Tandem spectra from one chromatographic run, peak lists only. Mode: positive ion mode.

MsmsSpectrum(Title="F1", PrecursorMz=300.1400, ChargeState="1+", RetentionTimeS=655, peakList=[(283.125, 1.00), (282.278, 0.58), (214.862, 0.21), (185.079, 0.16), (123.165, 0.16), (269.923, 0.15), (243.245, 0.15), (240.876, 0.14), (181.873, 0.13), (80.971, 0.12), (213.123, 0.11), (258.824, 0.11), (169.073, 0.10), (181.010, 0.09), (108.068, 0.09), (106.011, 0.08), (202.074, 0.08), (258.157, 0.07)])

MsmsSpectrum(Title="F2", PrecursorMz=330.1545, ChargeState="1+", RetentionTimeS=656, peakList=[(270.300, 1.00), (312.281, 0.76), (185.978, 0.73), (268.244, 0.69), (207.110, 0.50), (313.143, 0.39), (145.157, 0.28), (311.297, 0.27), (272.142, 0.23), (256.280, 0.18), (187.121, 0.17), (258.117, 0.15), (237.226, 0.11), (295.213, 0.10), (271.323, 0.10), (130.065, 0.09), (245.029, 0.08), (272.957, 0.07)])

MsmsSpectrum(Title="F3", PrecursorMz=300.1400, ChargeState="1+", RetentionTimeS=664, peakList=[(282.197, 1.00), (283.280, 0.77), (241.029, 0.49), (242.047, 0.14), (226.286, 0.11), (189.202, 0.10), (245.277, 0.10), (253.117, 0.10), (214.934, 0.10), (263.979, 0.10), (268.312, 0.10), (179.874, 0.08), (81.062, 0.07), (159.186, 0.06), (200.031, 0.06), (258.070, 0.05), (239.895, 0.05), (210.161, 0.04)])

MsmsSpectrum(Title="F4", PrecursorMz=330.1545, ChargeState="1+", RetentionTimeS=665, peakList=[(312.214, 1.00), (270.122, 0.89), (186.118, 0.87), (272.070, 0.68), (268.317, 0.68), (269.202, 0.62), (207.102, 0.58), (145.133, 0.46), (294.005, 0.43), (256.077, 0.36), (311.268, 0.33), (238.224, 0.29), (244.916, 0.26), (313.150, 0.23), (253.251, 0.20), (270.796, 0.18), (258.028, 0.16), (272.958, 0.15)])

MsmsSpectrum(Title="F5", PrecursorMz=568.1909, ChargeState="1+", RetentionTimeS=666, peakList=[(355.070, 1.00), (237.079, 0.85), (281.051, 0.80), (223.063, 0.34), (299.062, 0.26), (341.017, 0.19), (415.036, 0.17), (285.008, 0.17), (149.045, 0.15), (266.999, 0.12), (371.101, 0.09), (326.965, 0.07), (323.216, 0.06), (161.973, 0.04), (505.448, 0.04), (112.066, 0.04), (321.127, 0.04), (379.012, 0.04)])

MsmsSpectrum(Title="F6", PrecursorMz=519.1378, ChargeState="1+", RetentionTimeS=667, peakList=[(281.051, 1.00), (299.062, 0.44), (149.045, 0.41), (147.065, 0.28), (326.966, 0.22), (415.038, 0.19), (344.976, 0.16), (341.017, 0.12), (221.084, 0.12), (359.028, 0.06), (223.063, 0.06), (225.043, 0.04), (167.055, 0.04), (207.030, 0.03), (239.095, 0.02), (355.072, 0.02)])

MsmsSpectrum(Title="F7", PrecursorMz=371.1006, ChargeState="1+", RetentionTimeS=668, peakList=[(355.070, 1.00), (266.999, 0.97), (285.009, 0.92), (281.051, 0.13), (149.045, 0.08), (299.061, 0.05), (339.038, 0.05), (268.978, 0.04)])

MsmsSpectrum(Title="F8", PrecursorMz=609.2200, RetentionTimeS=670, peakList=[(591.435, 1.00), (592.348, 0.93), (551.260, 0.68), (550.554, 0.64), (549.132, 0.62), (524.165, 0.51), (525.036, 0.47), (590.318, 0.37), (573.127, 0.26), (277.128, 0.23), (547.191, 0.22), (463.362, 0.20), (359.327, 0.20), (324.390, 0.19), (387.076, 0.19), (323.334, 0.17), (477.276, 0.17), (230.113, 0.17)])

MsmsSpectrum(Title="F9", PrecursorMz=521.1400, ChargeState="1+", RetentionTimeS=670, peakList=[(505.009, 1.00), (283.016, 0.31), (281.014, 0.22), (281.995, 0.11), (298.859, 0.04), (300.976, 0.04), (503.239, 0.03), (299.951, 0.03)])

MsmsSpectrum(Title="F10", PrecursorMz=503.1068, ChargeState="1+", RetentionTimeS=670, peakList=[(281.051, 1.00), (149.045, 0.71), (147.066, 0.46), (415.037, 0.43), (299.062, 0.41), (326.966, 0.34), (344.976, 0.25), (341.018, 0.25), (221.084, 0.23), (359.028, 0.10), (167.055, 0.05), (239.095, 0.04), (399.006, 0.03)])

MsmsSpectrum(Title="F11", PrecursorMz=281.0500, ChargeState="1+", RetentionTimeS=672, peakList=[(207.118, 1.00), (263.268, 0.98), (206.117, 0.60), (205.072, 0.26), (245.122, 0.23), (267.084, 0.21), (196.910, 0.17), (264.260, 0.15), (233.276, 0.14), (123.053, 0.14), (151.080, 0.13), (265.043, 0.11), (180.888, 0.10), (222.912, 0.08), (175.058, 0.08), (217.184, 0.08), (169.181, 0.07), (222.241, 0.06)])

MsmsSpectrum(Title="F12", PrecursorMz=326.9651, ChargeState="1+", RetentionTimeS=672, peakList=[(326.965, 1.00), (215.070, 0.05), (137.023, 0.01), (311.941, 0.01)])

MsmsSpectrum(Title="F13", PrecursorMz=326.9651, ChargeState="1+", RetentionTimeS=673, peakList=[(309.291, 1.00), (251.090, 0.60), (133.089, 0.54), (267.120, 0.38), (215.129, 0.30), (197.074, 0.14), (253.189, 0.14), (284.771, 0.14), (239.134, 0.13), (249.133, 0.12), (318.269, 0.12), (295.292, 0.11), (221.161, 0.11), (301.011, 0.10), (308.320, 0.09), (207.039, 0.09), (254.095, 0.08), (310.151, 0.08)])

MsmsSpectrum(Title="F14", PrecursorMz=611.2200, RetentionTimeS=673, peakList=[(594.482, 1.00), (593.582, 0.23), (592.193, 0.22), (553.079, 0.21), (529.037, 0.20), (355.945, 0.19), (312.266, 0.18), (551.089, 0.18), (526.811, 0.17), (473.372, 0.15), (354.995, 0.13), (555.370, 0.12), (410.248, 0.10), (548.082, 0.09), (525.683, 0.08), (545.296, 0.08), (575.086, 0.08), (603.012, 0.06)])

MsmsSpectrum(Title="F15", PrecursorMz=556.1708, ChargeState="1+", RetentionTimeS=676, peakList=[(223.064, 1.00), (281.051, 0.96), (355.070, 0.76), (299.060, 0.34), (207.032, 0.22), (225.045, 0.22), (266.999, 0.14), (285.010, 0.11), (297.082, 0.09), (133.086, 0.09), (538.372, 0.08), (510.348, 0.04), (371.101, 0.04), (177.111, 0.02), (209.012, 0.02), (457.195, 0.02)])

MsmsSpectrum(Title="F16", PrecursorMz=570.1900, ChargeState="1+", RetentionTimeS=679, peakList=[(521.152, 1.00), (373.113, 0.25), (553.427, 0.12), (520.494, 0.11), (371.157, 0.10), (372.245, 0.05), (484.894, 0.03), (552.415, 0.02)])

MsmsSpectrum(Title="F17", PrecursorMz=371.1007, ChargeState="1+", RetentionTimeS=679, peakList=[(355.070, 1.00), (266.999, 0.87), (285.010, 0.86), (281.050, 0.11), (149.045, 0.05), (268.977, 0.04), (339.039, 0.04), (133.086, 0.04), (118.121, 0.03), (337.317, 0.02), (133.998, 0.02), (121.893, 0.02), (99.938, 0.02), (302.993, 0.02)])

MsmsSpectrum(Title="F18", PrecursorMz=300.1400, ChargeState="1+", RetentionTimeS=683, peakList=[(283.248, 1.00), (282.174, 0.65), (240.196, 0.41), (242.144, 0.36), (241.042, 0.16), (214.813, 0.15), (268.197, 0.13), (225.992, 0.13), (258.809, 0.11), (208.018, 0.11), (193.176, 0.10), (258.159, 0.08), (266.065, 0.07), (129.123, 0.07), (225.062, 0.06), (245.152, 0.06), (168.018, 0.06), (164.169, 0.06)])

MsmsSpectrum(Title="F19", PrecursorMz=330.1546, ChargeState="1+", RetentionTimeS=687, peakList=[(186.046, 1.00), (270.036, 0.85), (268.307, 0.75), (312.221, 0.56), (313.198, 0.42), (311.375, 0.39), (207.236, 0.38), (145.111, 0.28), (270.880, 0.18), (271.787, 0.13), (232.277, 0.12), (273.081, 0.11), (245.242, 0.11), (258.130, 0.11), (187.071, 0.10), (295.214, 0.09), (131.071, 0.07), (251.004, 0.06)])

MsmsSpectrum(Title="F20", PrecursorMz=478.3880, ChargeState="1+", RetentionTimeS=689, peakList=[(461.306, 1.00), (405.204, 0.74), (460.283, 0.61), (419.076, 0.49), (421.022, 0.38), (393.896, 0.36), (392.889, 0.33), (442.063, 0.24), (358.289, 0.21), (417.956, 0.20), (470.173, 0.18), (436.258, 0.15), (213.031, 0.15), (435.082, 0.14), (443.173, 0.14), (419.958, 0.12), (390.725, 0.12), (446.278, 0.11)])

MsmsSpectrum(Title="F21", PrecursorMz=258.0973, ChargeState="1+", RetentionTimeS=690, peakList=[(258.098, 1.00), (240.100, 0.49), (217.039, 0.30), (197.940, 0.25), (241.160, 0.24), (199.213, 0.12), (222.960, 0.12), (181.111, 0.11), (185.091, 0.10), (234.966, 0.09), (200.096, 0.09), (222.178, 0.07), (135.155, 0.06), (210.110, 0.06), (187.122, 0.06), (184.218, 0.05), (213.022, 0.05), (220.219, 0.05)])

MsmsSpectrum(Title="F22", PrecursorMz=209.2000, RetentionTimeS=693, peakList=[(148.955, 1.00), (191.026, 0.96), (166.987, 0.53), (182.225, 0.19), (100.050, 0.06), (190.076, 0.05), (181.156, 0.03), (153.167, 0.02), (83.059, 0.02)])

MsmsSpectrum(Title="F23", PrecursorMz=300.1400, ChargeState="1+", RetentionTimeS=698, peakList=[(283.168, 1.00), (282.279, 0.99), (244.260, 0.43), (240.189, 0.31), (245.141, 0.23), (169.211, 0.19), (243.042, 0.18), (256.857, 0.15), (281.272, 0.13), (236.014, 0.11), (241.019, 0.11), (217.188, 0.10), (215.029, 0.10), (137.066, 0.10), (262.129, 0.09), (86.071, 0.07), (238.179, 0.06), (93.055, 0.05)])

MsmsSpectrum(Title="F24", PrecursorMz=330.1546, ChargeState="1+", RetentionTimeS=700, peakList=[(186.076, 1.00), (270.300, 0.76), (207.076, 0.55), (313.145, 0.45), (272.138, 0.39), (312.211, 0.34), (245.010, 0.28), (269.337, 0.27), (145.183, 0.25), (255.299, 0.13), (254.081, 0.13), (238.296, 0.11), (258.229, 0.11), (271.164, 0.10), (87.097, 0.10), (272.925, 0.10), (253.226, 0.10), (218.875, 0.08)])

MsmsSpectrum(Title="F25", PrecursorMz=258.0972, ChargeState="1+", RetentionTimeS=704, peakList=[(240.235, 1.00), (241.151, 0.80), (198.008, 0.36), (199.033, 0.22), (200.035, 0.19), (170.162, 0.15), (109.074, 0.10), (214.111, 0.10), (93.113, 0.09), (234.946, 0.09), (197.112, 0.06), (239.161, 0.06), (228.988, 0.06), (160.085, 0.05), (230.204, 0.05), (223.279, 0.05), (227.864, 0.04), (189.986, 0.04)])

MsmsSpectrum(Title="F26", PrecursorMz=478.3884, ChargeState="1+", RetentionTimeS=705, peakList=[(405.172, 1.00), (461.349, 0.34), (212.934, 0.30), (460.340, 0.24), (419.201, 0.18), (442.317, 0.09), (420.126, 0.08), (415.158, 0.07), (418.108, 0.07), (393.970, 0.05), (441.673, 0.05), (443.299, 0.05), (392.759, 0.05), (180.978, 0.05), (421.162, 0.04), (168.092, 0.04), (469.389, 0.04), (417.278, 0.04)])

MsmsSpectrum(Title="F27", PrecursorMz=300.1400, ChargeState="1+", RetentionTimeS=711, peakList=[(300.139, 1.00), (283.151, 0.28), (282.231, 0.22), (242.118, 0.08), (257.740, 0.06), (240.953, 0.05), (195.076, 0.04), (199.979, 0.04), (237.128, 0.04), (240.225, 0.03), (264.168, 0.03), (215.146, 0.03), (208.205, 0.03), (170.957, 0.03), (243.076, 0.02), (199.109, 0.02), (284.076, 0.02), (107.906, 0.02)])

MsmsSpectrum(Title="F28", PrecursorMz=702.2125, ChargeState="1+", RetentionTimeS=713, peakList=[(355.070, 1.00), (341.017, 0.43), (281.051, 0.32), (223.064, 0.25), (266.999, 0.18), (285.009, 0.17), (359.029, 0.17), (299.062, 0.13), (429.088, 0.12), (149.044, 0.07), (225.044, 0.07), (371.102, 0.06), (207.032, 0.05), (147.065, 0.04), (297.082, 0.03), (319.187, 0.03), (414.224, 0.03), (553.314, 0.02)])

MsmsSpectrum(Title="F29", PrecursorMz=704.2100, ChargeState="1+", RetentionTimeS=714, peakList=[(668.964, 1.00), (447.086, 0.61), (431.040, 0.33), (445.051, 0.28), (373.100, 0.26), (446.103, 0.23), (371.150, 0.19), (372.059, 0.14), (356.999, 0.13), (223.034, 0.13), (429.045, 0.13), (430.065, 0.12), (355.119, 0.10), (653.221, 0.10), (297.139, 0.09), (281.029, 0.07), (225.056, 0.07), (521.181, 0.06)])

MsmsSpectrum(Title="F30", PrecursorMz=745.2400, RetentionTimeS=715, peakList=[(686.888, 1.00), (660.268, 0.73), (728.688, 0.71), (727.251, 0.68), (685.738, 0.68), (709.247, 0.63), (727.877, 0.62), (376.141, 0.60), (685.081, 0.58), (629.318, 0.55), (449.211, 0.50), (671.437, 0.46), (683.866, 0.43), (475.319, 0.42), (683.075, 0.41), (688.263, 0.36), (711.424, 0.35), (476.760, 0.34)])

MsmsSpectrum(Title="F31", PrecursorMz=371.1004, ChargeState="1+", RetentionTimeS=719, peakList=[(355.070, 1.00), (266.999, 0.98), (285.010, 0.95), (281.051, 0.16), (149.045, 0.08), (299.061, 0.05), (339.039, 0.04), (268.978, 0.04)])

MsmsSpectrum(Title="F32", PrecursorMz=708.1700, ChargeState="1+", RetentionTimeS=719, peakList=[(707.184, 1.00), (708.127, 0.71)])

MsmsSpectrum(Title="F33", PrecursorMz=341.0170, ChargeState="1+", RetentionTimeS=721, peakList=[(324.959, 1.00), (326.040, 0.54), (267.336, 0.11), (280.836, 0.11), (323.226, 0.10), (305.155, 0.10), (285.214, 0.07), (95.084, 0.05), (283.146, 0.04), (137.167, 0.04), (322.285, 0.03), (327.178, 0.03), (317.127, 0.02)])

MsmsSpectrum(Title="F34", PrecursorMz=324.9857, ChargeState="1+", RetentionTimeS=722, peakList=[(307.347, 1.00), (279.230, 0.53), (306.301, 0.50), (267.023, 0.43), (265.169, 0.31), (293.260, 0.31), (280.342, 0.25), (278.261, 0.23), (286.939, 0.20), (225.265, 0.20), (239.118, 0.18), (265.780, 0.16), (226.279, 0.15), (261.200, 0.12), (289.793, 0.12), (237.980, 0.11), (211.064, 0.11), (297.091, 0.10)])

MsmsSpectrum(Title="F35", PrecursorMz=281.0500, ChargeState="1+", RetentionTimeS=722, peakList=[(263.192, 1.00), (281.054, 0.77), (207.157, 0.68), (206.199, 0.30), (168.066, 0.17), (221.140, 0.15), (223.259, 0.15), (245.263, 0.14), (151.045, 0.12), (246.181, 0.11), (192.227, 0.10), (149.044, 0.10), (150.080, 0.07), (179.209, 0.06), (125.032, 0.06), (185.173, 0.05), (267.147, 0.05), (167.091, 0.05)])

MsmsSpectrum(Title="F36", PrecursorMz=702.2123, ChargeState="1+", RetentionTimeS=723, peakList=[(355.070, 1.00), (341.018, 0.38), (281.051, 0.35), (223.064, 0.33), (359.028, 0.20), (299.062, 0.18), (266.998, 0.15), (429.088, 0.14), (285.009, 0.13), (149.045, 0.11), (371.105, 0.07), (297.086, 0.05), (481.868, 0.04), (370.773, 0.04), (207.031, 0.04), (644.861, 0.04), (306.699, 0.04), (628.981, 0.04)])

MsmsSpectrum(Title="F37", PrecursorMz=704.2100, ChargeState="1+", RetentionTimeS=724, peakList=[(669.048, 1.00), (447.114, 0.58), (431.064, 0.29), (373.133, 0.24), (371.066, 0.22), (446.120, 0.20), (445.167, 0.20), (222.968, 0.13), (652.979, 0.11), (429.044, 0.11), (430.166, 0.10), (357.097, 0.10), (372.220, 0.09), (354.957, 0.09), (283.017, 0.07), (280.993, 0.06), (297.135, 0.05), (686.274, 0.05)])

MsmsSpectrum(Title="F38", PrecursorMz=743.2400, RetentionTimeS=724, peakList=[(725.707, 1.00), (683.035, 0.73), (686.189, 0.70), (281.180, 0.54), (658.225, 0.52), (707.476, 0.46), (727.418, 0.44), (701.111, 0.43), (680.450, 0.29), (507.298, 0.29), (377.188, 0.28), (699.299, 0.27), (660.719, 0.27), (685.403, 0.25), (668.040, 0.25), (574.423, 0.23), (519.021, 0.22), (312.355, 0.21)])

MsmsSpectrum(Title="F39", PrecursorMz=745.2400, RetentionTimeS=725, peakList=[(660.346, 1.00), (374.979, 0.66), (726.795, 0.43), (679.290, 0.39), (683.026, 0.35), (597.104, 0.32), (375.927, 0.26), (719.451, 0.25), (521.273, 0.23), (355.070, 0.22), (524.138, 0.15), (727.773, 0.14), (659.280, 0.12), (446.092, 0.12), (689.397, 0.07), (698.723, 0.06)])

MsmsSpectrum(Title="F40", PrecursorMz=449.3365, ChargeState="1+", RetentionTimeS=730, peakList=[(431.425, 1.00), (291.217, 0.96), (389.127, 0.95), (364.913, 0.92), (391.252, 0.92), (141.152, 0.90), (290.193, 0.86), (289.109, 0.72), (433.166, 0.60), (432.409, 0.48), (413.362, 0.43), (390.049, 0.40), (142.122, 0.40), (363.978, 0.40), (411.023, 0.37), (408.103, 0.35), (439.767, 0.32), (440.998, 0.25)])

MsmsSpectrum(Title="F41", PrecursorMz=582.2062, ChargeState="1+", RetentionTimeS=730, peakList=[(281.051, 1.00), (355.071, 0.55), (299.061, 0.35), (415.037, 0.28), (341.020, 0.26), (283.263, 0.24), (147.066, 0.23), (149.046, 0.21), (285.009, 0.18), (264.956, 0.15), (385.175, 0.14), (495.800, 0.14), (266.996, 0.13), (467.029, 0.12), (413.154, 0.12), (190.990, 0.12), (116.960, 0.12), (537.970, 0.11)])

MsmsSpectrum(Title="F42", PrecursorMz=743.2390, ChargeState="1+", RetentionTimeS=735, peakList=[(725.581, 1.00), (657.921, 0.80), (685.239, 0.53), (724.818, 0.46), (726.428, 0.43), (658.901, 0.42), (684.322, 0.41), (683.247, 0.36), (311.347, 0.27), (698.853, 0.25), (707.916, 0.23), (699.834, 0.23), (706.752, 0.21), (627.124, 0.15), (657.250, 0.14), (473.033, 0.14), (557.276, 0.13), (701.012, 0.13)])

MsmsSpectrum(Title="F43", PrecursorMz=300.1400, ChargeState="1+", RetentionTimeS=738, peakList=[(283.208, 1.00), (282.128, 0.65), (241.152, 0.14), (171.141, 0.14), (254.202, 0.13), (180.862, 0.11), (258.291, 0.11), (270.806, 0.10), (259.153, 0.08), (226.112, 0.07), (172.221, 0.07), (280.899, 0.07), (253.129, 0.07), (264.934, 0.06), (212.110, 0.05), (158.171, 0.05), (242.204, 0.05), (257.303, 0.05)])

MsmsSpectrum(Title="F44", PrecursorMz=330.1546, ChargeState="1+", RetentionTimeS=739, peakList=[(186.039, 1.00), (269.991, 0.93), (207.116, 0.75), (312.331, 0.67), (311.284, 0.43), (270.946, 0.34), (272.187, 0.28), (258.190, 0.24), (145.183, 0.21), (313.223, 0.18), (245.053, 0.18), (273.079, 0.17), (255.169, 0.15), (256.246, 0.14), (187.202, 0.13), (171.087, 0.10), (313.934, 0.10), (219.062, 0.09)])

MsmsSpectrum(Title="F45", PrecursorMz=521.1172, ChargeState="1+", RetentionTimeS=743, peakList=[(281.012, 1.00), (503.125, 0.56), (223.058, 0.47), (298.961, 0.41), (297.067, 0.41), (461.060, 0.09), (504.386, 0.09), (207.050, 0.06), (462.552, 0.05), (225.118, 0.05), (505.015, 0.05), (435.904, 0.04), (237.197, 0.04), (283.112, 0.03), (489.053, 0.02), (402.985, 0.02), (484.749, 0.02), (459.955, 0.02)])

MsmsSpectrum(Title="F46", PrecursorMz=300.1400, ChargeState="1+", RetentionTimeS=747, peakList=[(283.205, 1.00), (282.111, 0.81), (225.175, 0.23), (242.087, 0.22), (256.171, 0.21), (196.032, 0.19), (265.070, 0.19), (228.268, 0.16), (208.114, 0.12), (271.327, 0.11), (242.890, 0.08), (227.034, 0.07), (259.034, 0.07), (145.082, 0.07), (149.142, 0.06), (199.097, 0.06), (258.199, 0.06), (212.998, 0.06)])

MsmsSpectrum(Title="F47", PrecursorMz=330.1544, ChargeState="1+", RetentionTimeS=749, peakList=[(186.022, 1.00), (268.296, 0.63), (270.236, 0.44), (312.300, 0.37), (207.143, 0.32), (313.170, 0.29), (272.193, 0.18), (258.080, 0.14), (271.211, 0.13), (311.267, 0.13), (145.124, 0.13), (237.227, 0.12), (288.255, 0.10), (256.279, 0.09), (213.257, 0.09), (198.147, 0.09), (128.997, 0.08), (231.181, 0.07)])

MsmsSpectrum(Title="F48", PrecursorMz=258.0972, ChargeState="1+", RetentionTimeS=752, peakList=[(240.164, 1.00), (241.296, 0.87), (197.963, 0.72), (216.933, 0.60), (199.138, 0.59), (229.081, 0.35), (186.208, 0.32), (160.169, 0.29), (109.064, 0.29), (201.116, 0.24), (148.123, 0.20), (219.995, 0.19), (182.139, 0.19), (110.958, 0.18), (216.183, 0.17), (100.058, 0.16), (180.124, 0.16), (83.080, 0.15)])

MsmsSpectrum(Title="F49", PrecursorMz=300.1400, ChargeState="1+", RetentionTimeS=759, peakList=[(283.240, 1.00), (282.198, 0.83), (241.113, 0.65), (242.122, 0.30), (240.074, 0.28), (164.198, 0.18), (254.095, 0.18), (225.262, 0.18), (154.126, 0.17), (214.794, 0.17), (258.235, 0.17), (257.250, 0.15), (206.219, 0.12), (268.821, 0.12), (109.082, 0.11), (244.141, 0.10), (152.172, 0.08), (281.207, 0.07)])

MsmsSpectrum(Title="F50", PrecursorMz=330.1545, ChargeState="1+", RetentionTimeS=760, peakList=[(186.116, 1.00), (270.210, 0.89), (312.227, 0.71), (272.061, 0.44), (207.193, 0.38), (313.257, 0.36), (258.206, 0.35), (270.934, 0.30), (269.201, 0.25), (293.965, 0.24), (145.058, 0.19), (256.262, 0.18), (295.253, 0.16), (272.891, 0.14), (255.308, 0.12), (254.176, 0.10), (311.366, 0.09), (285.320, 0.07)])

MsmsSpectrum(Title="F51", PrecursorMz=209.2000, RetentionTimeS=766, peakList=[(148.974, 1.00), (191.048, 0.99), (166.968, 0.41), (182.156, 0.27), (139.065, 0.16), (166.143, 0.06), (100.009, 0.05), (152.201, 0.04), (194.867, 0.02), (173.093, 0.02)])

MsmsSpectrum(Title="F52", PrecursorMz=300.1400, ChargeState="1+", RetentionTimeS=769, peakList=[(283.183, 1.00), (282.246, 0.46), (214.953, 0.37), (200.258, 0.16), (199.098, 0.13), (242.102, 0.13), (96.128, 0.11), (254.913, 0.10), (224.102, 0.09), (283.880, 0.09), (259.020, 0.08), (168.075, 0.07), (281.054, 0.07), (212.024, 0.06), (243.161, 0.06), (225.104, 0.06), (122.983, 0.05), (255.984, 0.04)])

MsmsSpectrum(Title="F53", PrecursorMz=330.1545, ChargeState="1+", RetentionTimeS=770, peakList=[(270.173, 1.00), (185.979, 0.77), (268.290, 0.50), (207.206, 0.37), (312.231, 0.34), (269.242, 0.22), (272.169, 0.22), (145.012, 0.18), (256.179, 0.13), (295.004, 0.12), (272.887, 0.11), (227.167, 0.10), (73.083, 0.09), (322.166, 0.09), (313.162, 0.08), (253.719, 0.08), (254.962, 0.08), (148.056, 0.08)])

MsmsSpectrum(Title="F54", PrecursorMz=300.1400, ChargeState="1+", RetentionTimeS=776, peakList=[(300.136, 1.00), (283.227, 0.23), (282.199, 0.20), (170.217, 0.07), (245.016, 0.07), (243.259, 0.05), (264.190, 0.05), (255.975, 0.05), (173.031, 0.05), (239.241, 0.04), (281.167, 0.04), (259.105, 0.04), (189.205, 0.03), (106.062, 0.03), (240.134, 0.03), (208.119, 0.03), (268.007, 0.03), (226.149, 0.03)])

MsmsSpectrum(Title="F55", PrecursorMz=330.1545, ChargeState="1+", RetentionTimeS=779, peakList=[(330.154, 1.00), (186.058, 0.15), (270.210, 0.14), (312.274, 0.08), (268.331, 0.08), (272.095, 0.06), (207.132, 0.05), (270.885, 0.05), (145.173, 0.05), (258.189, 0.05), (269.239, 0.04), (313.146, 0.04), (311.222, 0.02), (238.261, 0.02), (256.303, 0.02), (213.222, 0.02), (255.206, 0.02), (183.021, 0.01)])

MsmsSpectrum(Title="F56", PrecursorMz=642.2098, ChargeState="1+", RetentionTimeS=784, peakList=[(355.070, 1.00), (237.079, 0.58), (281.051, 0.31), (341.018, 0.20), (285.010, 0.17), (223.063, 0.15), (266.999, 0.14), (299.062, 0.11), (359.026, 0.09), (429.090, 0.05), (371.104, 0.04), (149.045, 0.04), (521.652, 0.03), (402.327, 0.03), (262.112, 0.03), (270.245, 0.03), (369.869, 0.03), (92.919, 0.02)])

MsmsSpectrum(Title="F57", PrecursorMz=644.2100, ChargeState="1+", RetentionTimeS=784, peakList=[(595.021, 1.00), (373.033, 0.23), (447.087, 0.19), (371.091, 0.15), (609.178, 0.14), (357.051, 0.12), (372.130, 0.12), (355.069, 0.09), (223.096, 0.07), (445.115, 0.06), (225.087, 0.05), (355.984, 0.05), (446.106, 0.04), (579.171, 0.03)])

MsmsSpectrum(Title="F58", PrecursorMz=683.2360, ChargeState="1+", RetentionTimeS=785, peakList=[(665.765, 1.00), (623.172, 0.88), (567.096, 0.87), (624.980, 0.85), (594.850, 0.71), (597.933, 0.65), (595.950, 0.56), (598.686, 0.50), (385.173, 0.44), (645.229, 0.36), (647.353, 0.35), (601.145, 0.33), (666.530, 0.25), (565.738, 0.25), (669.379, 0.25), (639.106, 0.25), (554.058, 0.24), (663.225, 0.23)])

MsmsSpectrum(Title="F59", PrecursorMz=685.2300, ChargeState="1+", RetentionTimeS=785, peakList=[(668.489, 1.00), (667.591, 0.40), (467.350, 0.36), (626.692, 0.32), (600.821, 0.31), (599.900, 0.23), (666.842, 0.20), (439.433, 0.20), (468.328, 0.19), (624.985, 0.19), (596.913, 0.18), (648.876, 0.14), (430.143, 0.13), (627.628, 0.12), (583.941, 0.11), (670.652, 0.09), (429.109, 0.07), (594.774, 0.07)])

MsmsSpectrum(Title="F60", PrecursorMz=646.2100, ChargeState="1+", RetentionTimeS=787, peakList=[(597.112, 1.00), (373.104, 0.21), (596.198, 0.16), (449.232, 0.13), (611.225, 0.13), (375.156, 0.13), (359.084, 0.09), (357.054, 0.09), (374.131, 0.09), (225.200, 0.07), (372.035, 0.06), (223.115, 0.06), (448.361, 0.06), (447.229, 0.06), (358.081, 0.06), (629.531, 0.05), (581.208, 0.05), (595.178, 0.04)])

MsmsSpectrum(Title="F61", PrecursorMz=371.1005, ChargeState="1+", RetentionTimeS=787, peakList=[(355.070, 1.00), (266.999, 0.99), (285.010, 0.96), (281.051, 0.12), (149.045, 0.07), (299.061, 0.05), (339.040, 0.04), (268.978, 0.04)])

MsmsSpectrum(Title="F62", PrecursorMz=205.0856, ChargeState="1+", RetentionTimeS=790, peakList=[(205.087, 1.00), (194.977, 0.63)])

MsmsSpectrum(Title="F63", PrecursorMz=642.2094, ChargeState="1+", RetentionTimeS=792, peakList=[(355.070, 1.00), (237.079, 0.49), (281.051, 0.25), (223.063, 0.16), (285.010, 0.15), (266.997, 0.13), (341.014, 0.13), (299.061, 0.10), (359.032, 0.06), (358.037, 0.05), (218.982, 0.04), (327.931, 0.04), (252.204, 0.04), (567.469, 0.04)])

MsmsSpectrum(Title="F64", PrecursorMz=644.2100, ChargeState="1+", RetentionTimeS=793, peakList=[(595.166, 1.00), (373.114, 0.37), (357.129, 0.21), (609.250, 0.21), (447.191, 0.17), (372.168, 0.16), (355.128, 0.15), (594.302, 0.14), (371.216, 0.13), (223.074, 0.09), (225.062, 0.08), (356.118, 0.07), (445.155, 0.06), (579.199, 0.05), (446.215, 0.03), (627.584, 0.02), (608.253, 0.02)])

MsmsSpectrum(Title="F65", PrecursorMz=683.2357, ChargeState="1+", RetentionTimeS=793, peakList=[(624.926, 1.00), (598.927, 0.58), (665.202, 0.46), (595.932, 0.39), (623.139, 0.32), (597.885, 0.32), (594.910, 0.23), (625.946, 0.21), (395.353, 0.18), (570.894, 0.18), (645.111, 0.17), (587.552, 0.11), (566.926, 0.11), (581.622, 0.10), (184.142, 0.10), (377.275, 0.09), (439.862, 0.08), (577.771, 0.08)])

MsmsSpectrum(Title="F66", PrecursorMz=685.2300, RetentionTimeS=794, peakList=[(667.669, 1.00), (668.678, 0.97), (440.436, 0.58), (600.288, 0.57), (627.333, 0.36), (649.425, 0.33), (566.960, 0.31), (657.779, 0.30), (545.094, 0.29), (624.901, 0.28), (655.558, 0.26), (538.928, 0.25), (628.223, 0.24), (439.503, 0.23), (570.412, 0.22), (468.387, 0.20), (641.800, 0.20), (450.083, 0.20)])

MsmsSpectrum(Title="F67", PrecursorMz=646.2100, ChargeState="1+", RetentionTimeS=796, peakList=[(597.086, 1.00), (375.067, 0.22), (611.076, 0.19), (373.117, 0.19), (449.143, 0.18), (629.454, 0.18), (357.201, 0.16), (359.049, 0.14), (447.195, 0.11), (595.698, 0.10), (358.187, 0.10), (628.339, 0.09), (587.986, 0.07), (225.195, 0.06), (373.959, 0.06), (586.060, 0.06), (446.310, 0.05), (448.228, 0.05)])

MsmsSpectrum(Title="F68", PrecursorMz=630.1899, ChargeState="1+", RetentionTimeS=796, peakList=[(355.070, 1.00), (223.063, 0.46), (281.051, 0.38), (285.009, 0.17), (266.999, 0.17), (299.061, 0.17), (225.042, 0.12), (341.017, 0.09), (207.032, 0.08), (371.100, 0.06), (359.027, 0.03), (297.083, 0.03)])

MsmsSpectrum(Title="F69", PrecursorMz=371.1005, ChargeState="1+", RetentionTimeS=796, peakList=[(266.999, 1.00), (285.009, 1.00), (355.070, 0.95), (281.051, 0.13), (149.044, 0.09), (299.061, 0.06), (268.978, 0.03), (339.042, 0.03), (268.265, 0.03), (223.063, 0.03), (106.086, 0.02)])

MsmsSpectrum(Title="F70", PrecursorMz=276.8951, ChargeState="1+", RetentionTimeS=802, peakList=[(218.154, 1.00), (219.172, 0.41), (259.243, 0.15), (217.119, 0.07), (144.161, 0.05), (241.138, 0.05), (172.110, 0.05), (148.977, 0.04), (260.224, 0.02), (221.117, 0.02)])

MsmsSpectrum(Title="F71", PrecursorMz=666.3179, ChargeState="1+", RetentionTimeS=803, peakList=[(649.365, 1.00), (648.623, 0.49), (547.240, 0.34), (505.075, 0.24), (462.928, 0.13), (546.510, 0.12), (607.113, 0.10), (445.170, 0.10), (487.173, 0.08), (504.208, 0.07), (588.659, 0.07), (631.428, 0.07), (581.006, 0.06), (647.706, 0.05), (486.382, 0.05), (606.146, 0.05), (608.989, 0.05), (403.144, 0.04)])

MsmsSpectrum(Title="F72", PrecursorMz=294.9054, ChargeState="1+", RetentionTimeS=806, peakList=[(276.895, 1.00), (294.906, 0.23)])

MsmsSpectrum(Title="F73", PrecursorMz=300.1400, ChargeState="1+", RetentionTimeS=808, peakList=[(283.284, 1.00), (282.318, 0.56), (245.048, 0.43), (241.042, 0.41), (214.768, 0.38), (182.095, 0.28), (252.908, 0.25), (265.201, 0.22), (240.276, 0.16), (281.221, 0.14), (243.108, 0.12), (269.187, 0.09), (188.021, 0.09), (184.971, 0.08), (186.040, 0.06), (199.107, 0.06), (211.935, 0.05), (255.286, 0.05)])

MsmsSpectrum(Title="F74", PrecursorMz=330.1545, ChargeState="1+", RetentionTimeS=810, peakList=[(270.272, 1.00), (186.043, 0.89), (268.303, 0.54), (269.222, 0.37), (313.138, 0.37), (312.230, 0.34), (207.055, 0.34), (272.044, 0.26), (258.158, 0.23), (238.258, 0.20), (311.263, 0.20), (145.125, 0.17), (271.103, 0.16), (256.255, 0.14), (213.242, 0.13), (254.163, 0.13), (273.063, 0.12), (255.176, 0.11)])

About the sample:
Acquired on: LTQ Velos ETD
Sample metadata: run type: blank; method: LC-MS/MS lipidomics, positive mode
Data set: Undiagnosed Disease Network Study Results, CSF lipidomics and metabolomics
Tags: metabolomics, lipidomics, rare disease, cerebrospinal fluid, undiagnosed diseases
